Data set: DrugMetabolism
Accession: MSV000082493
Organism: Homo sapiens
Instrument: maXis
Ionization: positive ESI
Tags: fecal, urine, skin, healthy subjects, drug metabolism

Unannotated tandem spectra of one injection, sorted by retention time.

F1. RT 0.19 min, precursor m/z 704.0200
{"peaks": [[86.088, 5], [86.905, 5], [175.033, 5], [368.849, 6], [383.830, 5], [644.015, 100], [644.929, 4], [645.012, 26], [646.012, 4]]}

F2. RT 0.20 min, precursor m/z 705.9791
{"peaks": [[476.865, 5], [602.025, 6], [644.011, 100], [645.014, 12], [705.979, 10]]}

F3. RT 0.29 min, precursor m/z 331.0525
{"peaks": [[109.990, 4], [125.106, 4], [136.008, 6], [142.018, 4], [149.067, 5], [182.032, 6], [195.042, 4], [199.076, 6], [207.044, 9], [225.061, 18], [243.065, 12], [245.104, 4], [259.081, 5], [269.049, 7], [270.054, 6], [287.059, 6], [305.066, 15], [331.055, 100]]}

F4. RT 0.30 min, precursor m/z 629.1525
{"peaks": [[315.079, 11], [337.061, 100], [338.065, 13], [629.155, 6]]}

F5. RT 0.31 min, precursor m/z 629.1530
{"peaks": [[315.078, 14], [337.061, 100], [338.063, 13], [629.153, 12]]}

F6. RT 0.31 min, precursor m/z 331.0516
{"peaks": [[109.985, 3], [128.002, 2], [133.034, 3], [133.996, 3], [142.985, 2], [180.048, 3], [181.065, 6], [207.037, 4], [211.043, 3], [225.058, 15], [226.055, 2], [243.065, 10], [261.078, 3], [269.043, 7], [270.045, 2], [287.052, 15], [305.066, 12], [331.052, 100]]}

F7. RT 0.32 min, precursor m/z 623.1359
{"peaks": [[287.055, 18], [305.065, 8], [331.048, 100], [332.053, 12], [333.054, 9], [349.055, 16], [393.969, 6], [477.988, 5], [540.009, 22], [558.012, 5], [623.137, 49]]}

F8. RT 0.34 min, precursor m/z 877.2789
{"peaks": [[160.059, 10], [293.098, 100], [294.101, 11]]}

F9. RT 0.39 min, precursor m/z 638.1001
{"peaks": [[132.066, 4], [160.059, 31], [247.091, 5], [293.032, 4], [293.098, 100], [294.101, 16], [295.106, 10], [326.128, 7], [349.004, 7], [351.022, 4]]}

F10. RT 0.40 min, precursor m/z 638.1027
{"peaks": [[160.060, 25], [217.034, 4], [247.094, 10], [293.099, 100], [294.101, 11], [295.100, 4], [349.013, 6]]}

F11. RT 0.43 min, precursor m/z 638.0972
{"peaks": [[132.067, 8], [160.059, 25], [293.097, 100], [294.063, 4], [294.094, 20], [315.077, 4], [406.886, 5]]}

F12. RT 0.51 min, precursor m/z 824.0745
{"peaks": [[193.045, 13], [203.048, 21], [315.075, 30], [316.079, 9], [550.987, 11], [561.986, 15], [624.031, 9], [630.977, 8], [644.011, 100], [644.827, 8], [645.020, 33], [646.107, 10], [647.045, 10], [703.108, 12], [716.940, 9], [720.034, 9], [748.902, 9], [755.987, 10]]}

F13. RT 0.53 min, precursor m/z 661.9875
{"peaks": [[315.041, 7], [315.079, 100], [316.076, 18], [358.979, 6], [367.997, 7], [375.016, 5], [423.127, 6], [426.048, 6], [454.955, 5], [521.997, 6], [525.041, 7], [528.042, 6], [536.959, 11], [586.910, 6], [614.941, 7], [622.034, 9], [659.962, 7], [659.999, 14]]}

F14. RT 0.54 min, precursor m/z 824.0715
{"peaks": [[203.053, 31], [204.058, 7], [315.082, 36], [316.076, 7], [353.023, 13], [403.013, 12], [424.963, 7], [443.082, 7], [612.884, 6], [644.012, 100], [645.017, 16], [646.008, 6], [649.056, 8], [691.987, 7], [735.017, 7], [737.510, 8], [741.989, 8], [765.980, 9]]}

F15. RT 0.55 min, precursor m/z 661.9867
{"peaks": [[315.079, 100], [316.088, 6], [353.039, 5], [368.989, 8], [375.006, 11], [392.039, 5], [393.022, 6], [464.919, 8], [477.980, 6], [496.019, 8], [517.792, 5], [520.986, 8], [531.811, 7], [622.019, 21], [659.998, 7]]}

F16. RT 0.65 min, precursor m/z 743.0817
{"peaks": [[210.053, 7], [415.891, 12], [425.942, 10], [517.975, 6], [540.968, 11], [558.630, 8], [644.010, 100], [645.018, 41], [662.053, 7], [677.492, 14], [684.133, 6], [694.908, 8], [709.050, 5], [726.979, 7], [740.061, 6], [740.942, 9]]}

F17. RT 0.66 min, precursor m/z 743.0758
{"peaks": [[122.058, 12], [158.961, 6], [174.964, 5], [324.997, 4], [355.009, 6], [427.685, 7], [431.170, 4], [535.066, 6], [578.008, 4], [595.951, 5], [596.045, 5], [611.954, 4], [643.798, 6], [644.010, 100], [645.023, 22], [671.157, 4], [710.043, 5], [740.980, 4]]}

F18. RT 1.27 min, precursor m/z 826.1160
{"peaks": [[146.062, 11], [188.070, 38], [189.070, 6], [204.061, 9], [205.096, 30], [206.100, 6], [291.938, 8], [415.981, 7], [455.980, 9], [527.853, 7], [579.836, 11], [604.847, 7], [622.032, 100], [623.024, 18], [644.008, 21], [694.193, 7], [744.795, 7], [746.870, 7]]}

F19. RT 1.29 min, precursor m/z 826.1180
{"peaks": [[188.070, 30], [205.057, 7], [205.100, 18], [206.104, 8], [225.927, 7], [397.866, 5], [414.172, 9], [424.965, 8], [436.991, 7], [526.921, 5], [622.029, 100], [623.021, 10], [623.058, 10], [644.001, 17], [645.034, 11], [670.718, 7], [745.348, 5]]}

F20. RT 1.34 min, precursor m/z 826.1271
{"peaks": [[83.027, 5], [146.059, 7], [188.069, 11], [204.053, 5], [205.096, 17], [321.243, 5], [415.968, 5], [583.040, 4], [608.929, 7], [621.808, 6], [621.887, 7], [622.029, 100], [623.039, 18], [624.022, 4], [643.975, 5], [644.025, 7], [738.045, 5]]}

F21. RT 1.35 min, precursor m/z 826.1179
{"peaks": [[188.071, 15], [203.049, 5], [205.098, 57], [206.100, 9], [540.001, 9], [540.881, 6], [570.906, 5], [616.900, 4], [621.404, 4], [621.946, 10], [622.030, 100], [623.029, 24], [644.015, 10], [644.948, 4], [679.006, 6], [726.405, 5], [743.326, 5], [769.001, 4]]}

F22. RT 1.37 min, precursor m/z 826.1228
{"peaks": [[188.074, 7], [203.048, 11], [205.096, 28], [331.982, 4], [498.849, 4], [621.962, 6], [622.030, 100], [623.032, 7], [636.924, 5], [644.018, 7], [665.492, 7], [731.967, 4], [747.007, 4]]}

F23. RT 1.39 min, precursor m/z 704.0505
{"peaks": [[203.050, 6], [249.068, 4], [520.898, 8], [528.889, 5], [602.027, 6], [644.010, 100], [645.020, 23], [647.000, 5]]}

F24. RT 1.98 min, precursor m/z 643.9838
{"peaks": [[311.002, 50], [412.889, 50], [424.177, 82], [430.990, 61], [498.954, 68], [522.735, 47], [542.769, 79], [547.848, 74], [553.060, 100], [560.214, 61], [580.919, 79], [603.004, 55], [612.980, 55], [617.769, 63]]}

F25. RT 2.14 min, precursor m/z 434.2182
{"peaks": [[134.068, 2], [167.037, 4], [180.982, 4], [199.111, 8], [257.973, 2], [258.185, 25], [298.904, 5], [334.950, 3], [352.180, 3], [408.928, 3], [415.889, 2], [420.867, 2], [434.221, 100]]}

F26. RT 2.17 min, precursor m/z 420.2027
{"peaks": [[133.061, 5], [157.061, 4], [199.110, 9], [201.125, 7], [203.134, 5], [215.140, 4], [244.172, 19], [245.171, 6], [254.924, 5], [284.895, 6], [302.920, 5], [309.887, 7], [338.255, 7], [350.935, 7], [353.024, 5], [374.839, 5], [386.101, 6], [420.207, 100]]}

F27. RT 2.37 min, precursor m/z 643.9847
{"peaks": [[102.058, 84], [247.932, 82], [286.946, 57], [382.981, 61], [407.849, 61], [424.992, 100], [458.767, 49], [458.826, 73], [484.198, 57], [484.910, 63], [530.866, 49], [576.800, 45], [580.837, 43], [602.039, 37]]}

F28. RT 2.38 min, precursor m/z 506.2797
{"peaks": [[147.078, 11], [159.092, 27], [242.980, 10], [352.007, 16], [402.278, 13], [403.043, 12], [404.838, 12], [406.243, 12], [433.763, 11], [434.891, 12], [442.221, 12], [456.180, 13], [481.764, 11], [482.581, 12], [488.324, 12], [488.589, 16], [504.249, 14], [506.280, 100]]}

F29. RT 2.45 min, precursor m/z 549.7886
{"peaks": [[110.073, 11], [117.065, 8], [159.091, 7], [170.094, 6], [251.133, 6], [254.147, 7], [296.155, 12], [315.005, 20], [324.142, 7], [336.052, 8], [341.194, 6], [398.027, 5], [462.249, 8], [508.942, 6], [521.476, 6], [533.295, 8], [547.016, 5], [549.787, 100]]}

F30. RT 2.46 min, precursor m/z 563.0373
{"peaks": [[116.068, 5], [152.089, 5], [292.969, 6], [293.014, 100], [294.019, 5], [295.016, 9], [295.061, 6], [314.995, 6], [327.054, 5], [328.989, 5], [361.942, 5], [440.792, 8], [463.992, 10], [469.389, 11], [501.060, 5], [527.905, 8], [560.772, 6], [561.277, 6]]}

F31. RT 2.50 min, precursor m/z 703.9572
{"peaks": [[151.038, 7], [201.124, 9], [204.095, 20], [274.091, 12], [292.102, 17], [292.680, 5], [410.865, 7], [518.704, 5], [518.973, 6], [519.773, 5], [544.873, 8], [579.941, 6], [607.662, 5], [621.313, 6], [626.670, 14], [644.011, 100], [644.914, 5], [645.017, 10]]}

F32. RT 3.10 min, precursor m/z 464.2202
{"peaks": [[123.115, 6], [134.924, 6], [193.023, 6], [203.068, 13], [203.898, 8], [286.856, 7], [287.103, 8], [288.161, 10], [289.167, 10], [297.126, 26], [339.774, 9], [352.108, 6], [352.845, 6], [378.718, 6], [405.188, 7], [415.165, 6], [419.855, 6], [464.217, 100]]}

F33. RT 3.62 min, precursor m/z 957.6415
{"peaks": [[86.096, 45], [120.080, 24], [129.102, 21], [138.054, 70], [168.066, 38], [186.073, 23], [187.106, 20], [204.086, 100], [274.094, 26], [292.102, 19], [366.138, 78], [870.842, 18], [918.496, 23], [941.519, 20], [945.714, 26], [948.819, 24], [950.272, 19], [952.595, 34]]}

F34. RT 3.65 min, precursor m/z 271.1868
{"peaks": [[114.978, 10], [202.896, 9], [255.155, 25], [256.266, 14], [271.187, 100]]}

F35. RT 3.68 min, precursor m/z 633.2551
{"peaks": [[161.134, 12], [191.116, 10], [206.096, 10], [211.095, 9], [229.101, 8], [255.110, 9], [298.135, 7], [299.138, 63], [300.131, 20], [374.133, 12], [399.162, 8], [413.139, 9], [429.152, 8], [488.269, 11], [497.234, 7], [504.794, 8], [630.360, 8], [633.256, 100]]}

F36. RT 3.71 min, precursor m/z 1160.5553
{"peaks": [[120.080, 47], [147.075, 30], [204.086, 25], [248.125, 35], [288.163, 29], [400.222, 24], [416.219, 100], [417.221, 33], [702.352, 34], [817.423, 28], [1075.966, 29], [1130.434, 26], [1151.111, 31], [1151.986, 30], [1152.382, 29], [1154.422, 28], [1157.995, 34], [1159.051, 31]]}

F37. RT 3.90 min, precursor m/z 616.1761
{"peaks": [[115.959, 9], [248.916, 7], [267.948, 7], [274.926, 9], [287.149, 7], [290.002, 7], [309.889, 7], [330.997, 8], [391.902, 11], [398.986, 9], [413.985, 7], [476.021, 8], [477.989, 7], [493.989, 7], [498.146, 20], [556.004, 7], [557.159, 30], [616.176, 100]]}

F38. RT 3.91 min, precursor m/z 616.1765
{"peaks": [[227.925, 6], [245.116, 5], [246.918, 5], [287.953, 7], [289.943, 5], [333.134, 5], [352.026, 5], [458.656, 4], [496.163, 6], [498.153, 12], [499.147, 12], [540.006, 11], [544.167, 5], [557.161, 13], [558.174, 14], [599.255, 7], [614.176, 12], [616.178, 100]]}

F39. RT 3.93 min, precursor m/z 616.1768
{"peaks": [[227.923, 5], [228.914, 3], [288.946, 2], [331.956, 4], [371.966, 3], [462.200, 4], [480.223, 3], [497.147, 2], [498.151, 9], [507.111, 3], [508.976, 3], [540.003, 3], [544.929, 3], [557.164, 24], [558.017, 2], [558.164, 4], [565.849, 2], [616.179, 100]]}

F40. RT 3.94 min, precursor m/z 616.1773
{"peaks": [[168.971, 1], [245.938, 3], [253.951, 2], [290.921, 2], [418.184, 1], [457.998, 2], [477.988, 3], [497.158, 3], [498.148, 14], [499.156, 2], [502.854, 1], [555.171, 2], [556.462, 3], [557.160, 17], [558.014, 3], [558.167, 5], [614.178, 6], [616.178, 100]]}

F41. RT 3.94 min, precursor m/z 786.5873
{"peaks": [[86.096, 15], [117.061, 10], [120.080, 18], [184.073, 100], [185.076, 25], [186.080, 15], [233.126, 12], [264.106, 11], [435.245, 12], [505.326, 11], [537.663, 11], [596.305, 12], [612.369, 11], [760.448, 15], [771.637, 14], [779.147, 15], [783.573, 11], [784.614, 17]]}

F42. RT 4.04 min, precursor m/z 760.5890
{"peaks": [[86.096, 13], [87.102, 13], [139.047, 12], [145.102, 12], [153.066, 12], [161.103, 11], [170.043, 11], [184.073, 100], [186.076, 11], [186.120, 11], [416.214, 16], [465.230, 11], [500.016, 11], [522.300, 13], [609.837, 11], [673.052, 12], [757.624, 11], [760.595, 62]]}

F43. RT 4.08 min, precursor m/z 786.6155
{"peaks": [[130.066, 8], [184.072, 100], [213.168, 4], [236.115, 4], [256.115, 5], [361.205, 4], [655.428, 4], [684.207, 4], [734.812, 7], [741.410, 4], [743.403, 6], [753.530, 8]]}

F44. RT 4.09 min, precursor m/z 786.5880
{"peaks": [[130.047, 6], [184.073, 100], [200.136, 5], [783.869, 4]]}

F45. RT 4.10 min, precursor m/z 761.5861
{"peaks": [[82.945, 9], [84.045, 9], [130.051, 8], [166.065, 9], [184.073, 100], [210.172, 9], [392.161, 7], [484.740, 7], [486.161, 8], [559.898, 8], [599.413, 7], [635.532, 9], [638.771, 11], [666.358, 9], [692.382, 9], [714.512, 12], [716.870, 19], [761.586, 25]]}

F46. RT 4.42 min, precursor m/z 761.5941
{"peaks": [[184.073, 100], [185.075, 7], [761.588, 18]]}

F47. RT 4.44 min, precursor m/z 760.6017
{"peaks": [[184.072, 100], [185.079, 4]]}

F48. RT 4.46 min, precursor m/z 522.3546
{"peaks": [[84.023, 9], [90.977, 10], [104.109, 26], [163.015, 10], [184.073, 56], [271.086, 11], [286.122, 11], [301.860, 9], [349.199, 9], [399.113, 9], [439.267, 14], [445.737, 15], [456.771, 10], [469.776, 10], [476.720, 9], [482.676, 9], [504.363, 16], [522.362, 100]]}

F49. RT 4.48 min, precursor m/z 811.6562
{"peaks": [[146.978, 6], [184.073, 100], [185.075, 16], [265.148, 5], [682.028, 7], [696.099, 5], [751.513, 5], [755.806, 8], [804.925, 5], [808.577, 13], [809.591, 5], [809.655, 5], [811.658, 13]]}

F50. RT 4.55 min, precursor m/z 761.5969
{"peaks": [[184.074, 100], [759.635, 7], [761.589, 28]]}

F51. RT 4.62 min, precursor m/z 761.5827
{"peaks": [[184.073, 100], [185.078, 6], [761.588, 26]]}

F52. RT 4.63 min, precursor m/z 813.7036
{"peaks": [[184.073, 100], [185.075, 11], [809.579, 7], [810.608, 20], [811.587, 6], [811.655, 12]]}

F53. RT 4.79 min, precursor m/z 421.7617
{"peaks": [[155.979, 41], [163.012, 49], [168.992, 36], [181.027, 64], [183.018, 37], [184.072, 99], [185.069, 33], [189.048, 39], [225.052, 39], [254.078, 37], [257.036, 35], [277.137, 34], [337.163, 100], [338.162, 41], [339.220, 35], [395.246, 35], [419.277, 64], [421.767, 50]]}

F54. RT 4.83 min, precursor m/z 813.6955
{"peaks": [[184.073, 100], [185.076, 10], [809.581, 4], [810.597, 15], [811.618, 6], [811.669, 9]]}

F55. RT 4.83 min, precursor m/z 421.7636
{"peaks": [[95.084, 28], [153.022, 28], [181.051, 36], [186.939, 29], [197.061, 35], [203.020, 59], [222.088, 34], [223.051, 29], [244.878, 28], [252.128, 32], [289.251, 29], [293.973, 33], [317.789, 34], [334.170, 35], [335.151, 34], [337.163, 100], [339.159, 40], [345.212, 31]]}

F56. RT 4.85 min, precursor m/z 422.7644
{"peaks": [[124.998, 29], [161.825, 27], [183.033, 38], [184.071, 50], [185.081, 27], [203.024, 27], [223.024, 27], [227.046, 37], [243.078, 27], [253.085, 33], [280.141, 32], [335.147, 39], [337.169, 100], [338.134, 31], [338.173, 39], [352.171, 29], [358.210, 41], [422.759, 34]]}

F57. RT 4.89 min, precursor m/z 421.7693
{"peaks": [[124.991, 21], [184.072, 27], [185.010, 55], [189.008, 57], [191.038, 41], [192.010, 28], [225.038, 50], [233.069, 25], [241.062, 36], [266.793, 23], [277.087, 22], [311.295, 23], [335.114, 34], [337.168, 100], [339.169, 31], [341.213, 30], [393.225, 23], [421.772, 40]]}

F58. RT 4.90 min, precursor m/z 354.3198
{"peaks": [[75.023, 14], [77.004, 33], [85.095, 11], [93.035, 13], [111.115, 14], [113.077, 11], [127.040, 12], [129.078, 12], [145.026, 10], [145.105, 12], [201.174, 10], [214.167, 11], [276.797, 10], [296.278, 9], [313.282, 28], [331.304, 100], [333.870, 15], [351.857, 12]]}

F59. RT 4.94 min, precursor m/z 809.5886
{"peaks": [[146.980, 5], [184.073, 100], [625.523, 5], [626.515, 5], [749.509, 10], [750.510, 4], [809.588, 19]]}

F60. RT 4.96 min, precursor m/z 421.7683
{"peaks": [[123.113, 32], [135.116, 25], [153.933, 25], [168.991, 30], [184.076, 100], [185.006, 45], [186.002, 28], [189.001, 27], [203.022, 35], [241.046, 27], [250.147, 29], [258.003, 27], [261.218, 38], [335.168, 36], [337.171, 78], [339.169, 69], [402.993, 34], [409.273, 28]]}
